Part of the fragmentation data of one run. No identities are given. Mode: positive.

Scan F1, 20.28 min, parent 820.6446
large [25-100%]: [184.0442,762.6477,782.6299,783.6595]
small [0-25%]: [504.4254,637.5743,749.6286,761.6093,791.3971,803.7242]

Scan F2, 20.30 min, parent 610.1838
large [25-100%]: [221.0849,285.0105,355.0707]
small [0-25%]: [147.0661,149.0452,167.0557,225.0434,239.0957,266.9997,281.0519,299.0623,326.9664,344.9775,400.9855,415.0378,418.9965]

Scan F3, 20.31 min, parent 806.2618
large [25-100%]: [237.0799,238.0806,239.0765]
small [0-25%]: [163.0612,184.0735,223.0649,264.2687,311.0984]

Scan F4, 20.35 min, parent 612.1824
large [25-100%]: [221.0848,355.0707,356.0714,357.0686]
small [0-25%]: [149.0452,222.0855,223.0814,239.0954,266.9992,281.0517,282.0522,283.0489,285.0104,287.0080,299.0626,301.0599,402.9829,417.0356]

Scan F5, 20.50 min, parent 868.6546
large [25-100%]: [146.9816,202.8854,311.2539,343.1927,464.9916,504.3528,518.7273,526.3311,550.2496,576.3512,598.8185,600.5139,625.5143,656.1944,724.4890,728.5735,783.5729,808.5820]

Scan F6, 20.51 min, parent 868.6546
large [25-100%]: [783.5925,808.6658,810.7098]
small [0-25%]: [504.3804,506.4114,526.4068,809.6179,832.6841,833.7487,848.9705,849.9431,851.7126]

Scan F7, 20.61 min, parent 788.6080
large [25-100%]: [184.0289,185.0481]
small [0-25%]: [186.0517,404.3618,729.5877,770.5926,771.7316]

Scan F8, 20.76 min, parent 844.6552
large [25-100%]: [502.3621,785.6322,786.6893,808.6833,826.8113]
small [0-25%]: [184.1080,506.4080,542.2870,659.6479,661.5652,703.7286,762.6841,784.6201,787.6278,788.5905,809.5580,825.8453,827.6696]

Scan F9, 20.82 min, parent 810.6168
large [25-100%]: [184.0785,630.7068,751.6226]
small [0-25%]: [185.0444,626.5955,627.6039,632.7444,648.6904,750.0018,750.7231,792.6797,793.6025]

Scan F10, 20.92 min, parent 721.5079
large [25-100%]: [184.0354,455.3919,635.8535,661.5459,663.5446,703.3089]
small [0-25%]: [467.3931,469.4713,571.2258,597.6127,631.6685,636.8263,677.2300,678.5417,685.1678,689.4561,691.5590,697.3901]

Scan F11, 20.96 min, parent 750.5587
large [25-100%]: [184.0737]
small [0-25%]: [124.9996,185.0774,186.0781]

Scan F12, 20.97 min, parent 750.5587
large [25-100%]: [184.0368,663.5299]
small [0-25%]: [185.0156,186.1488,361.1690,364.2141,390.3310,496.3380,511.3429,609.7065,625.6041,626.6323,640.1495,690.7551,691.5333,707.6391,732.3438]

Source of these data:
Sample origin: Homo sapiens
Instrument: LTQ Velos ETD
Sample: material: cerebrospinal fluid; method: lipidomics LC-MS/MS positive mode; clinical group: reference population (no known metabolic disease)
Project: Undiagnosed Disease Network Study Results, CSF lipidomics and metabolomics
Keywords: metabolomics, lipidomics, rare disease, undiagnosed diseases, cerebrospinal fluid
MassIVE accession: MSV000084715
